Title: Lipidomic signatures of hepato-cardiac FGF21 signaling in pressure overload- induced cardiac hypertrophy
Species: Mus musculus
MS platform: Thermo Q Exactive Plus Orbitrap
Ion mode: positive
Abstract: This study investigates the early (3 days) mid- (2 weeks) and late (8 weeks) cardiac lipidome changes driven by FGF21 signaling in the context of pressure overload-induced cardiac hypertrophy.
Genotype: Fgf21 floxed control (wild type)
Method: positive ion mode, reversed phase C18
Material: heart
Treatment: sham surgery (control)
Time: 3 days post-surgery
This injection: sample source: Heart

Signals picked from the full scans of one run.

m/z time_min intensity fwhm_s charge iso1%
808.0330 1.80 1.6e5 5 2 91
623.2863 1.80 1.0e5 8 - -
1100.6439 1.80 1.0e5 4 - -
637.3394 1.80 1.0e5 7 - -
563.8186 1.80 8.2e4 5 - -
1198.5862 1.80 8.1e4 5 - -
326.3044 1.82 4.2e5 5 - -
622.4069 1.82 2.2e5 8 1 43
354.3357 1.82 1.8e5 7 - -
452.3129 1.82 7.9e4 6 - -
369.3830 1.84 2.9e5 4 - -
540.4455 1.84 2.0e5 5 1 25
362.2680 1.84 1.3e5 7 - -
723.5298 1.84 1.2e5 4 - -
399.3938 1.84 9.2e4 4 - -
240.1802 1.84 9.1e4 133 - -
686.5409 1.84 8.3e4 4 - -
550.3856 1.85 7.0e5 6 1 31
554.1751 1.85 3.5e5 5 1 32
767.5561 1.85 3.1e5 4 - -
384.2813 1.85 1.8e5 4 - -
736.4752 1.85 1.2e5 6 - -
648.4223 1.85 1.0e5 5 - -
1005.6868 1.85 8.6e4 4 - -
336.3252 1.85 7.1e4 7 - -
454.3886 1.87 8.8e5 7 1 29
430.3884 1.87 6.7e5 5 1 28
582.2065 1.87 2.6e5 4 1 37
261.2281 1.87 1.9e5 48 - -
371.1006 1.87 1.8e5 4 - -
566.3449 1.87 1.7e5 10 - -
442.3888 1.87 1.1e5 21 1 33
504.3061 1.89 6.9e5 5 1 24
386.1646 1.89 1.5e5 4 - -
464.3133 1.89 1.5e5 6 - -
642.5148 1.89 1.3e5 4 - -
556.4566 1.89 1.1e5 4 - -
472.3994 1.89 9.0e4 9 - -
367.1940 1.89 8.2e4 4 - -
569.4284 1.89 7.4e4 6 - -
435.1814 1.89 7.3e4 4 - -
440.4095 1.90 4.8e5 6 1 31
526.2868 1.90 1.8e5 6 - -
496.4205 1.90 1.8e5 6 1 35
585.2707 1.90 1.2e5 4 - -
650.4026 1.90 1.1e5 7 1 37
396.3836 1.92 1.4e5 9 - -
370.3677 1.93 1.0e6 5 1 23
598.4893 1.93 1.3e5 4 - -
854.5548 1.93 1.1e5 11 1 62
452.3945 1.95 1.7e5 6 1 21
225.2089 1.95 1.4e5 10 - -
767.5574 1.97 3.8e5 5 1 53
282.2789 1.97 1.7e5 7 - -
298.3465 1.97 1.2e5 6 - -
384.2820 1.97 8.5e4 3 - -
674.4393 1.98 1.5e5 6 1 36
364.2324 1.98 1.4e5 205 - -
408.2590 1.98 7.5e4 207 - -
650.4394 1.98 7.2e4 8 - -
691.5297 2.00 9.8e5 4 1 38
727.6009 2.00 7.8e5 5 1 37
415.2367 2.00 7.1e5 5 1 20
713.5850 2.00 5.5e5 5 1 40
570.4731 2.00 5.4e5 5 1 34
399.2589 2.00 4.8e5 5 1 22
353.2660 2.00 3.9e5 5 1 17
745.5139 2.00 3.2e5 5 - -
425.2221 2.00 1.8e5 5 - -
714.4731 2.00 1.8e5 5 - -
714.6056 2.00 1.6e5 5 - -
726.6042 2.00 1.6e5 5 - -
686.5732 2.00 1.4e5 5 - -
483.2244 2.00 1.3e5 5 - -
554.4630 2.00 1.2e5 5 - -
408.3682 2.00 1.1e5 7 - -
726.4708 2.00 1.1e5 5 - -
686.4394 2.00 1.0e5 5 - -
437.1934 2.00 8.2e4 4 - -
313.2733 2.02 3.0e5 5 1 19
331.2842 2.02 2.8e5 5 - -
533.2800 2.02 7.9e4 4 - -
348.3106 2.02 7.2e4 5 - -
508.3764 2.05 2.0e5 6 1 27
444.3795 2.06 9.0e4 3 - -
431.3843 2.07 2.2e5 4 1 23
510.4367 2.07 1.1e5 4 1 25
445.3999 2.07 7.9e4 4 - -
584.3949 2.08 2.3e5 4 1 34
546.3709 2.10 3.1e5 4 1 34
560.3866 2.10 2.3e5 4 1 39
459.2654 2.10 1.3e5 4 - -
504.3240 2.10 7.3e4 4 - -
850.5419 2.12 9.4e4 7 2 102
488.4097 2.12 9.3e4 6 1 36
604.1289 2.12 9.1e4 6 - -
603.8783 2.12 7.3e4 4 2 87
510.3913 2.14 4.4e5 7 1 26
805.1695 2.14 9.9e4 6 - -
466.4091 2.14 9.6e4 6 - -
560.3687 2.14 7.2e4 6 - -
538.3863 2.16 1.4e6 7 1 30
698.3396 2.16 1.6e5 5 1 35
195.1227 2.16 1.6e5 15 - -
740.3864 2.16 1.5e5 5 1 41
754.4021 2.16 8.9e4 4 - -
670.3084 2.16 8.1e4 5 - -
488.3106 2.19 2.8e5 6 1 28
510.2926 2.19 8.4e4 6 - -
738.4699 2.20 1.7e5 6 1 37
838.5595 2.20 1.1e5 12 - -
394.2164 2.22 1.4e5 4 - -
384.3833 2.22 1.2e5 5 - -
337.1667 2.22 9.3e4 4 - -
422.3839 2.23 7.4e4 25 - -
433.2852 2.25 6.9e5 5 1 28
431.3848 2.25 2.4e5 4 1 23
445.4001 2.25 8.8e4 5 - -
228.1957 2.26 2.2e5 7 - -
432.2790 2.26 1.2e5 6 - -
244.1906 2.26 9.4e4 7 - -
492.3455 2.26 7.4e4 9 - -
468.3452 2.28 1.2e5 6 1 24
430.3893 2.31 1.3e5 6 1 25
623.5727 2.34 1.8e5 5 1 39
211.1935 2.35 1.7e5 40 - -
484.4363 2.38 1.3e5 4 1 26
695.5575 2.39 1.1e5 4 1 42
452.3864 2.43 7.9e4 3 - -
429.2526 2.43 7.3e4 3 - -
503.8584 2.48 7.5e4 5 2 65
328.3210 2.49 9.0e5 5 1 21
930.4269 2.49 1.4e5 5 1 64
885.3682 2.49 1.1e5 5 1 56
902.3952 2.49 8.8e4 5 1 61
972.4735 2.49 7.2e4 5 1 63
525.8716 2.50 1.9e5 4 2 61
544.3923 2.50 1.4e5 4 1 30
558.4081 2.50 8.1e4 4 1 36
369.3514 2.51 7.9e4 5 - -
641.5288 2.51 7.2e4 5 1 48
655.5445 2.51 7.1e4 5 1 48
340.3934 2.54 1.1e5 6 - -
695.5571 2.56 9.1e4 4 - -
478.4103 2.58 3.1e5 5 1 27
455.3343 2.58 2.8e5 5 1 23
415.3418 2.58 1.6e5 5 - -
450.3790 2.58 1.2e5 5 - -
492.4260 2.58 1.2e5 5 1 23
310.3101 2.58 7.9e4 5 - -
284.2945 2.60 2.2e5 5 1 21
552.4029 2.61 8.1e5 7 1 31
512.3951 2.61 9.6e4 4 - -
454.4257 2.63 1.5e5 5 1 36
466.3681 2.65 7.2e5 4 1 36
456.4049 2.65 2.6e5 10 1 28
349.2734 2.65 7.2e4 5 - -
578.4183 2.66 9.4e4 7 1 34
525.8717 2.66 8.8e4 5 2 71
225.2090 2.67 1.9e5 40 - -
239.2247 2.69 8.8e4 40 - -
628.1955 2.71 4.1e5 5 1 50
458.4721 2.71 3.6e5 6 1 34
656.2266 2.71 1.7e5 4 1 43
482.4204 2.71 1.5e5 9 1 31
598.4108 2.75 2.3e5 5 1 35
468.4413 2.77 2.2e5 5 1 31
778.5023 2.78 7.6e4 7 1 57
659.4821 2.82 8.6e4 5 2 76
637.4691 2.85 9.5e4 4 2 76
458.4206 2.88 1.2e5 7 1 32
195.1228 2.89 1.7e5 33 - -
615.4560 2.89 9.9e4 3 2 72
450.4306 2.90 9.3e5 5 1 30
468.4412 2.90 1.6e5 5 - -
511.2559 2.90 1.3e5 8 - -
453.2536 2.92 2.0e5 8 - -
754.5022 2.92 1.2e5 5 - -
792.5178 2.92 9.9e4 6 - -
770.6681 2.92 9.2e4 6 - -
769.6481 2.95 1.1e6 5 1 45
359.3154 2.95 9.7e5 5 1 23
557.4436 2.95 9.6e5 5 - -
746.5960 2.95 8.7e5 5 - -
341.3047 2.95 8.1e5 5 1 20
443.2680 2.95 7.6e5 7 1 26
801.5767 2.95 6.6e5 5 1 43
742.6369 2.95 4.9e5 5 1 40
770.5358 2.95 4.6e5 6 1 48
427.2905 2.95 3.6e5 6 1 24
838.5600 2.95 3.4e5 6 1 49
763.5659 2.95 3.2e5 5 1 42
185.9834 2.95 3.1e5 13 - -
437.1935 2.95 2.7e5 6 1 22
175.9545 2.95 2.6e5 5 - -
768.6512 2.95 2.4e5 5 - -
174.9567 2.95 2.2e5 5 - -
365.3234 2.95 2.1e5 5 - -
818.5668 2.95 2.1e5 5 - -
184.9855 2.95 1.6e5 9 - -
